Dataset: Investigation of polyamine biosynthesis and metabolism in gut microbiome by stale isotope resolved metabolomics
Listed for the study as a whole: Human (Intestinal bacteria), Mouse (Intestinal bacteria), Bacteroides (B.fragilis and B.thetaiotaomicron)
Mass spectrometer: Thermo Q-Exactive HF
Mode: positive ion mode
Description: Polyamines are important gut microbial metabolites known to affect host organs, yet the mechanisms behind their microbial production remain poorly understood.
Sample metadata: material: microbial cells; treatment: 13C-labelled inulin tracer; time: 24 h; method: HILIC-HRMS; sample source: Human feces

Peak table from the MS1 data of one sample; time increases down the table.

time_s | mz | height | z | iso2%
550 | 669.132 | 4.8e5 | - | -
550 | 668.129 | 3.7e5 | - | -
550 | 681.172 | 3.7e5 | - | -
550 | 670.136 | 3.4e5 | - | -
550 | 338.080 | 3.3e5 | - | -
550 | 671.139 | 2.7e5 | 1 | 109
550 | 683.179 | 2.7e5 | - | -
550 | 680.169 | 2.6e5 | - | -
550 | 336.073 | 2.5e5 | - | -
550 | 667.125 | 2.5e5 | - | -
550 | 130.045 | 2.2e5 | - | -
550 | 678.163 | 2.1e5 | - | -
550 | 336.575 | 2.0e5 | - | -
551 | 335.070 | 5.3e5 | - | -
551 | 337.076 | 2.3e5 | - | -
552 | 134.063 | 1.5e6 | - | -
552 | 332.561 | 1.3e6 | 2 | -
552 | 286.151 | 8.1e5 | - | -
552 | 341.592 | 4.1e5 | 2 | -
552 | 147.081 | 4.0e5 | - | -
552 | 340.588 | 3.5e5 | - | -
552 | 130.045 | 2.5e5 | - | -
552 | 339.083 | 2.1e5 | - | -
552 | 337.578 | 4.6e5 | - | -
552 | 334.066 | 2.8e5 | - | -
552 | 130.055 | 2.5e5 | - | -
553 | 191.122 | 3.9e5 | - | -
553 | 335.571 | 3.6e5 | - | -
553 | 340.087 | 3.4e5 | - | -
553 | 80.050 | 1.5e6 | - | -
554 | 148.054 | 5.3e5 | - | -
554 | 161.092 | 3.0e5 | - | -
554 | 244.202 | 2.4e5 | - | -
554 | 151.109 | 2.2e5 | - | -
554 | 179.121 | 2.1e5 | - | -
554 | 134.063 | 1.8e6 | - | -
554 | 100.076 | 1.4e6 | - | -
556 | 86.061 | 6.5e5 | - | -
556 | 100.076 | 1.5e6 | - | -
556 | 123.055 | 1.1e6 | 1 | -
